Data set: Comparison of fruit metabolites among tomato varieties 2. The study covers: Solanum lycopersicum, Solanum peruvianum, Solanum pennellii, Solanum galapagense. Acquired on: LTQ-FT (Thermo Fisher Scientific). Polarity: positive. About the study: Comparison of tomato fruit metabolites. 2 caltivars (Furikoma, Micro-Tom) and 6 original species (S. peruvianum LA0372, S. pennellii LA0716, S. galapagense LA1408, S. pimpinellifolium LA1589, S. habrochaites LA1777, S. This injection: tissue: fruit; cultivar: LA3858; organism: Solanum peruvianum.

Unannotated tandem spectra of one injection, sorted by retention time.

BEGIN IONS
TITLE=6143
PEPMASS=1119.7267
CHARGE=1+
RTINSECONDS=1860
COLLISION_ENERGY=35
486.414 27
609.333 100
683.395 8
690.531 12
939.716 32
1060.745 28
1067.406 30
1082.639 73
END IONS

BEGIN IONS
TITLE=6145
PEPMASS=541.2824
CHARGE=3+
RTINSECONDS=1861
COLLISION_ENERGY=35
453.624 1
454.228 1
456.303 2
474.752 2
481.987 2
491.388 25
497.663 3
498.317 3
509.764 17
525.547 7
526.451 1
529.422 1
582.713 3
626.305 2
680.033 9
736.299 100
736.902 85
808.382 2
END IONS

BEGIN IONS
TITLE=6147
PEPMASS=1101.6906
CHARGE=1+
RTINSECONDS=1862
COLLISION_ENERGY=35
392.252 5
485.207 13
486.310 16
487.417 5
504.283 4
607.139 4
608.397 7
633.303 5
647.255 17
648.367 23
665.268 62
666.352 100
834.596 5
892.275 16
893.247 4
989.437 4
1044.424 25
1084.521 48
END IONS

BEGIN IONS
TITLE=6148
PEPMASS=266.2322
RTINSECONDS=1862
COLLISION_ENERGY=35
119.109 1
137.898 4
166.091 6
167.173 9
173.970 7
174.972 2
195.067 4
202.019 65
203.200 3
222.212 5
223.103 5
234.924 2
237.977 100
238.897 3
249.292 7
251.191 2
256.778 2
257.849 6
END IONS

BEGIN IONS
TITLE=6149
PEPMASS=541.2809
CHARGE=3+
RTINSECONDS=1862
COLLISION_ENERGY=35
456.278 1
481.980 1
491.456 12
497.772 4
509.705 9
524.920 2
525.740 5
582.776 2
626.355 2
679.843 3
680.446 1
736.536 100
737.490 3
808.394 1
END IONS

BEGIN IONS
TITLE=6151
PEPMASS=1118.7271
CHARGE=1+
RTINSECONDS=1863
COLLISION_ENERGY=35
662.158 100
667.227 30
678.773 48
692.856 90
795.679 23
1025.980 31
1082.485 23
END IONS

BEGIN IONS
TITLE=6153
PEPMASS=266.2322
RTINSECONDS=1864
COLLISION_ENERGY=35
127.094 1
136.162 3
166.022 9
167.127 6
174.022 4
202.026 63
203.043 2
221.073 2
223.054 7
224.177 2
224.997 3
230.059 3
238.050 100
239.160 2
248.128 7
249.282 8
251.080 2
258.073 8
END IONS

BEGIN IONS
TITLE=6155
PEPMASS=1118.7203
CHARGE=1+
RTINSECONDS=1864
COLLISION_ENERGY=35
356.900 13
462.287 100
485.765 68
610.465 9
681.158 13
828.122 22
895.698 15
956.123 83
972.566 53
1100.244 27
END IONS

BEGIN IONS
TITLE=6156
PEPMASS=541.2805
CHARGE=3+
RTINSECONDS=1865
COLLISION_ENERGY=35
491.319 14
497.695 2
509.840 8
524.835 1
525.722 5
529.096 1
582.623 1
626.196 1
679.787 2
680.491 2
736.496 100
737.410 2
END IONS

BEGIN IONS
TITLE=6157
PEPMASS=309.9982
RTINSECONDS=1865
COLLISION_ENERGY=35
175.103 3
177.084 5
202.079 10
204.077 19
208.099 5
209.147 6
210.160 3
211.197 4
217.976 3
225.043 2
239.992 2
244.000 28
245.270 6
246.052 56
247.139 9
268.004 39
281.960 100
291.324 4
END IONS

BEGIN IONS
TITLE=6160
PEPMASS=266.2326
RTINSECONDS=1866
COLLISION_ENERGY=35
138.084 2
158.975 1
166.076 17
167.019 9
167.979 2
174.083 7
187.092 1
195.148 4
202.049 50
203.057 2
219.899 2
221.050 3
222.154 2
223.024 3
238.051 100
248.111 3
249.104 13
257.841 6
END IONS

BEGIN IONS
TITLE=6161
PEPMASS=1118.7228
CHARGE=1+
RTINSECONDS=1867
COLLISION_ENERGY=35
548.838 37
712.320 22
881.928 73
970.608 78
1100.556 100
END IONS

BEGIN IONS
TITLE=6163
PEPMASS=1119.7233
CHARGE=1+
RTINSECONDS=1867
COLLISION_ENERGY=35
486.062 8
672.421 16
747.532 16
796.271 10
868.924 12
890.468 13
957.603 100
1073.330 11
1101.349 21
END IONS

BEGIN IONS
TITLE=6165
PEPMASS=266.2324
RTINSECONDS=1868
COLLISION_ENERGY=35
118.887 2
138.133 5
166.014 13
167.195 6
170.149 1
174.019 8
185.204 2
194.853 4
197.030 2
201.979 61
202.907 2
223.201 2
236.054 1
238.065 100
239.096 1
248.201 4
249.161 9
258.236 2
END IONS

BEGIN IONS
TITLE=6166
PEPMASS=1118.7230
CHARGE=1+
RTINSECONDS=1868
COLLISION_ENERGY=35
324.089 27
648.530 47
682.304 89
863.006 20
901.618 23
954.477 15
956.461 38
1054.360 50
1100.721 100
END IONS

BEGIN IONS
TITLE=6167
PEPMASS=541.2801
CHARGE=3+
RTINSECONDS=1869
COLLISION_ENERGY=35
456.306 2
474.943 1
482.097 1
483.892 1
491.403 13
497.761 4
498.466 2
509.638 7
524.708 1
525.677 6
582.703 1
626.404 2
680.090 5
736.547 100
737.365 5
END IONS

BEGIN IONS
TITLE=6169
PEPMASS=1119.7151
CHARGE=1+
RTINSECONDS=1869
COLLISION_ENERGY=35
779.720 16
789.489 59
807.666 16
884.820 95
909.149 7
912.266 32
1094.293 33
1101.214 100
END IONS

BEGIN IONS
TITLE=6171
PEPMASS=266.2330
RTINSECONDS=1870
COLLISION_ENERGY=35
119.094 4
138.148 6
166.096 12
167.079 12
173.952 5
195.002 6
202.036 73
203.120 2
221.215 3
222.946 3
224.841 6
235.000 2
237.956 100
239.069 2
248.240 16
249.064 63
250.157 3
258.323 8
END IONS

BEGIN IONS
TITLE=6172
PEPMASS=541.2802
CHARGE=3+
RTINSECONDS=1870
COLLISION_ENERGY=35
404.790 2
456.298 2
474.664 1
482.138 2
483.650 1
491.382 17
497.861 7
509.691 15
525.603 9
529.282 1
582.834 3
626.284 3
680.065 8
728.095 1
736.292 100
736.927 71
808.387 1
1221.639 2
END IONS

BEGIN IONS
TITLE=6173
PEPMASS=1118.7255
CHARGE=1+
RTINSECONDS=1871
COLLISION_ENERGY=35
485.562 39
563.817 93
664.653 75
945.488 44
1006.463 50
1047.204 18
1071.987 87
1098.475 100
END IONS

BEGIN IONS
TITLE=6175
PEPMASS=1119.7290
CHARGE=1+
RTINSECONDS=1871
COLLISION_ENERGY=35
508.448 85
628.036 39
633.226 100
648.494 44
957.330 44
1047.622 28
1055.464 55
1061.119 71
1083.083 81
1091.969 78
1101.828 79
END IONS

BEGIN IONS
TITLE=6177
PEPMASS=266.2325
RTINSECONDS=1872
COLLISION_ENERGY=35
118.996 1
138.098 2
166.174 13
167.027 6
173.969 4
175.157 2
178.208 1
195.093 4
202.081 44
222.202 1
224.917 3
237.935 100
239.089 2
247.903 4
249.147 12
250.977 3
257.034 2
257.796 10
END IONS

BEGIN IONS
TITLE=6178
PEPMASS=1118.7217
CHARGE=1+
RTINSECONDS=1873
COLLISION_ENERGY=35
407.306 39
501.271 25
665.071 19
744.333 100
795.496 87
804.744 58
956.548 11
1036.363 34
1058.470 80
1062.227 79
1081.775 72
1100.487 15
END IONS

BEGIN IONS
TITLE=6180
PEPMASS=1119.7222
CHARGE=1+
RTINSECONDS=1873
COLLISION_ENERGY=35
407.949 40
463.042 22
565.439 48
709.932 77
829.399 100
1047.488 35
1050.555 18
END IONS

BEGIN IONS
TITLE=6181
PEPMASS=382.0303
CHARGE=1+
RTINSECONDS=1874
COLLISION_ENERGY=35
313.906 100
363.418 1
END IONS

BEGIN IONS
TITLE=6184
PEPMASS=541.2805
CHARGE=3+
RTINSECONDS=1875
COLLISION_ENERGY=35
491.366 11
497.912 3
509.784 12
525.645 4
582.662 2
626.351 2
679.951 5
736.530 100
737.402 5
808.299 1
END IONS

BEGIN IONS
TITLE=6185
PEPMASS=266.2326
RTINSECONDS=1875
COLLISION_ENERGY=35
119.011 2
166.074 17
167.062 8
174.053 8
175.028 2
176.134 2
180.017 2
188.933 2
195.005 4
196.810 2
202.027 68
222.108 4
223.061 3
225.034 3
229.931 2
238.016 100
249.189 65
251.000 2
END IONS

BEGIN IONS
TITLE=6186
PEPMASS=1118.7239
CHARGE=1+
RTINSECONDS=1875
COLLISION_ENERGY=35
663.117 32
776.355 66
858.156 46
907.540 56
1088.555 15
1090.543 100
END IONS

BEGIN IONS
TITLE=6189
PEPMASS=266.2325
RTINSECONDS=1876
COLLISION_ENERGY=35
138.009 2
166.122 10
167.037 7
173.953 7
174.901 1
184.169 1
195.023 1
202.005 53
210.141 2
220.107 1
222.201 7
223.077 3
225.231 2
238.019 100
239.046 2
249.187 41
250.218 1
258.305 3
END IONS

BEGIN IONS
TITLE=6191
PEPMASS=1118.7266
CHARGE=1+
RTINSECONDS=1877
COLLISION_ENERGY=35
340.365 100
666.504 35
746.512 47
836.566 20
1044.505 22
1060.628 56
1091.459 32
1100.568 37
END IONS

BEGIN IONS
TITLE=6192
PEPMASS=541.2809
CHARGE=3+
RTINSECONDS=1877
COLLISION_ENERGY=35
404.860 1
456.286 1
482.019 2
491.305 11
497.953 4
509.798 8
525.552 5
529.018 1
582.648 1
626.243 2
679.753 3
680.392 2
736.514 100
737.476 2
END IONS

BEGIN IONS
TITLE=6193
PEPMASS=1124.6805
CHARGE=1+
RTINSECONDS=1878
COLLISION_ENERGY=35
864.512 3
882.458 1
899.624 2
994.619 2
995.530 6
1038.778 3
1062.585 1
1065.791 19
1066.591 100
1067.643 3
1096.632 4
1106.515 29
1107.576 1
END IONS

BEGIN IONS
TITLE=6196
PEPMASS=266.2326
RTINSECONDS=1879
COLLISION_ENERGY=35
138.008 5
166.087 18
167.119 8
168.133 1
174.064 7
182.101 2
195.043 4
201.977 61
203.109 2
223.016 1
224.943 2
237.950 100
238.900 4
243.747 1
248.061 2
249.170 6
251.113 4
258.099 5
END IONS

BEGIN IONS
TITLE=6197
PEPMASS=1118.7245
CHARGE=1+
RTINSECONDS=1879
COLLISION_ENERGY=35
327.227 23
444.362 8
665.521 12
698.206 35
794.320 58
804.117 13
904.679 51
963.412 100
1058.541 13
1101.406 17
END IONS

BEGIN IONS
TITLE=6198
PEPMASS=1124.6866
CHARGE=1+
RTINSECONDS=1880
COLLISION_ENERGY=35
864.469 2
994.476 2
995.498 7
1038.759 4
1062.787 2
1065.599 16
1066.606 100
1067.620 4
1096.037 1
1096.682 3
1106.036 7
1106.659 21
END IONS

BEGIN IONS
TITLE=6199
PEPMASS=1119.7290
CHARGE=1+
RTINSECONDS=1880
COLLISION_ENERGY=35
321.884 49
390.294 32
795.541 70
829.458 100
1006.112 14
1046.550 96
1059.400 20
1073.821 22
1082.910 19
1100.787 32
END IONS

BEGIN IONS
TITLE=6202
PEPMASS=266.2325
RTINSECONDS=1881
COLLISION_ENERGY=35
119.153 3
150.951 1
166.133 8
167.127 4
174.173 12
174.994 1
202.127 44
203.129 4
209.033 1
222.038 3
222.916 2
224.884 3
237.977 100
239.088 6
242.870 2
248.243 4
249.149 18
250.079 2
END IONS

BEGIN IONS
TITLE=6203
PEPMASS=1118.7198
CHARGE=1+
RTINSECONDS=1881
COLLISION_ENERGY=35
664.279 10
777.437 28
795.687 24
944.550 51
957.378 48
1002.394 7
1061.732 100
1083.470 21
1092.323 19
END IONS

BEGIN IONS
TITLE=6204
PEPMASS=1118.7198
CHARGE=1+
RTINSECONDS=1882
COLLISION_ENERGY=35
486.577 19
499.460 29
670.305 100
705.437 70
733.358 11
776.207 18
777.801 60
793.567 43
794.261 57
795.629 14
823.375 13
836.303 10
908.464 62
942.692 44
956.292 68
989.009 73
1020.387 20
END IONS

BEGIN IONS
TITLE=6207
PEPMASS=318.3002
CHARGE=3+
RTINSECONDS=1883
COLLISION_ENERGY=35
264.413 2
265.335 4
270.423 2
282.310 40
300.284 100
END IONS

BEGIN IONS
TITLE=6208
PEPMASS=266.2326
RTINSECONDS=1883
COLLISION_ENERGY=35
138.034 1
166.058 8
167.170 8
168.126 1
174.113 5
174.929 1
195.134 4
197.013 1
202.073 63
202.983 4
221.076 2
222.995 2
225.095 3
229.907 1
237.981 100
249.289 6
250.180 3
257.757 8
END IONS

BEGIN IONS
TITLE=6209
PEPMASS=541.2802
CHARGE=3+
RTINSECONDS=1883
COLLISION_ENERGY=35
456.258 1
474.869 1
482.024 1
483.870 1
491.352 11
497.849 5
509.666 11
525.807 5
582.909 2
626.331 2
680.093 5
736.525 100
737.452 1
END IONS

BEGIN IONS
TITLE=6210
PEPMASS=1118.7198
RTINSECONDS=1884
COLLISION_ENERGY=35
533.280 41
666.521 16
705.285 75
788.185 38
794.000 36
794.638 42
859.576 72
884.647 18
956.457 65
989.094 59
1017.962 100
1058.384 24
1100.464 85
END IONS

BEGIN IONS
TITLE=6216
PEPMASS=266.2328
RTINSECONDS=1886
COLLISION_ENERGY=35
119.143 3
138.007 2
166.102 9
167.095 9
174.047 5
175.000 1
195.005 2
201.981 47
203.219 2
221.145 1
223.165 4
230.046 2
237.947 100
238.974 3
248.106 2
249.153 17
257.723 7
END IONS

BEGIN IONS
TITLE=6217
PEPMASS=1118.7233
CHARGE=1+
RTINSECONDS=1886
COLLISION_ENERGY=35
580.394 23
746.252 44
776.362 9
781.426 11
794.204 46
794.810 7
795.477 18
872.438 10
955.317 10
956.352 100
998.599 12
1018.644 6
1058.547 69
1100.558 11
1101.341 11
END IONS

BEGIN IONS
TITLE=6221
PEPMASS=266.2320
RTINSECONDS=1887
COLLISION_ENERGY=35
165.173 2
166.110 11
167.075 8
174.084 15
175.100 1
195.068 1
201.990 56
203.049 2
223.135 3
225.018 3
235.084 4
237.940 100
238.957 2
247.904 2
249.184 13
END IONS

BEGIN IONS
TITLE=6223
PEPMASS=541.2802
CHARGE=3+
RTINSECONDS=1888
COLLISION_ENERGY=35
456.172 1
483.931 1
491.314 12
497.903 3
509.709 8
525.660 6
529.142 1
533.376 1
582.760 2
626.272 1
680.106 4
736.480 100
737.416 3
END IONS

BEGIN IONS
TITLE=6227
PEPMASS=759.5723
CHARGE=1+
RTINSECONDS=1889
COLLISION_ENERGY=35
281.183 35
282.223 26
417.013 13
421.415 11
434.892 28
478.468 34
496.250 88
497.313 25
502.338 42
503.486 100
518.983 19
575.440 32
653.420 49
694.879 28
697.636 18
721.237 13
725.266 26
742.478 18
END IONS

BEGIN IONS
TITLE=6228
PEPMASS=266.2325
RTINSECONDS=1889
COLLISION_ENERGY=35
95.060 1
138.121 2
166.102 15
166.918 5
174.136 6
174.922 1
184.846 2
195.147 4
202.078 62
214.241 1
222.234 2
225.059 1
238.000 100
248.089 4
249.130 16
250.144 3
257.152 3
257.826 7
END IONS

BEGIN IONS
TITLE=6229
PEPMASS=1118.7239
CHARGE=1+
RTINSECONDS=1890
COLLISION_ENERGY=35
680.523 47
793.427 42
794.434 60
805.975 21
836.518 47
955.825 48
956.566 51
989.207 30
1028.781 100
1058.738 65
1073.989 47
END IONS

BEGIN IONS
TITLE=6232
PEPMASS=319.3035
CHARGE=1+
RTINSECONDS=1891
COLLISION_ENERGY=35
253.053 1
265.264 1
266.307 3
283.246 50
301.377 100
END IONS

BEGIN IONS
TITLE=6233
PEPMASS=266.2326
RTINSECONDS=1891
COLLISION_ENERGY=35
119.046 2
138.041 2
166.134 7
167.066 7
173.970 6
174.956 1
202.017 57
208.204 2
221.279 3
223.175 5
225.034 1
230.170 3
238.003 100
239.064 3
249.077 14
249.860 1
251.082 3
258.145 1
END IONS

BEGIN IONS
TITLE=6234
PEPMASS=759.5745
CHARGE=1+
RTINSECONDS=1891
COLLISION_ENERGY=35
324.190 29
336.224 33
428.742 37
478.551 72
479.691 19
496.334 31
497.335 31
502.567 28
554.052 58
574.564 61
587.813 16
613.375 61
657.029 19
693.419 44
713.581 16
731.456 30
741.440 100
745.758 25
END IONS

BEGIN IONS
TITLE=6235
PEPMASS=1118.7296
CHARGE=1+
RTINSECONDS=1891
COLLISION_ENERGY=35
500.439 65
546.145 15
617.432 24
653.266 30
667.446 29
681.214 61
794.397 100
873.315 14
907.520 18
913.222 20
931.365 73
1003.478 43
1090.728 41
1103.457 37
END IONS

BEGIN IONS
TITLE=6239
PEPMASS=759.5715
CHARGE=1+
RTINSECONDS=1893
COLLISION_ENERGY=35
282.199 43
417.233 27
478.424 58
479.493 31
496.355 27
502.596 100
521.433 30
534.337 16
597.185 35
603.457 53
608.358 26
656.341 17
667.337 67
676.225 55
680.387 17
741.324 26
743.451 23
744.108 23
END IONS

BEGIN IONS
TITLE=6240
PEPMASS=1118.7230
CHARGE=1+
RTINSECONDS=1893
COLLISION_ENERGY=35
624.020 21
664.468 80
666.590 55
682.299 100
939.152 39
1054.142 31
1063.773 50
END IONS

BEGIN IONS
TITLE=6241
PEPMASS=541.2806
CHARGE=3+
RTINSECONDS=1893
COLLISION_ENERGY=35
453.852 1
456.165 2
474.761 1
482.040 5
491.340 18
492.179 1
497.875 6
509.710 14
525.722 9
529.002 2
582.843 3
626.244 3
679.851 5
680.492 3
736.254 100
736.904 71
1065.409 1
1221.484 2
END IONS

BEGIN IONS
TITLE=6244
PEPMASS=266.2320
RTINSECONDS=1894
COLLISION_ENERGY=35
138.102 2
166.038 11
167.122 4
174.035 10
195.222 1
201.955 60
219.914 1
223.092 2
230.212 4
238.016 100
239.020 3
248.228 4
249.136 11
257.910 6
END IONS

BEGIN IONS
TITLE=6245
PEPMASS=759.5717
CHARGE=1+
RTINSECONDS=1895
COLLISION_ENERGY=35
251.097 20
478.226 100
479.403 55
493.046 19
496.005 39
496.666 21
497.669 26
502.318 81
503.335 38
544.753 27
574.649 33
576.558 18
587.661 20
597.568 29
697.262 24
702.335 21
737.188 21
741.517 19
END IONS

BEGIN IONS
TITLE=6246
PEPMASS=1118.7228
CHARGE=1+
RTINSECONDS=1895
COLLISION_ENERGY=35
624.514 66
663.330 28
664.326 34
768.350 100
795.362 27
820.094 75
838.381 7
906.515 43
989.527 71
1045.234 50
1100.709 78
END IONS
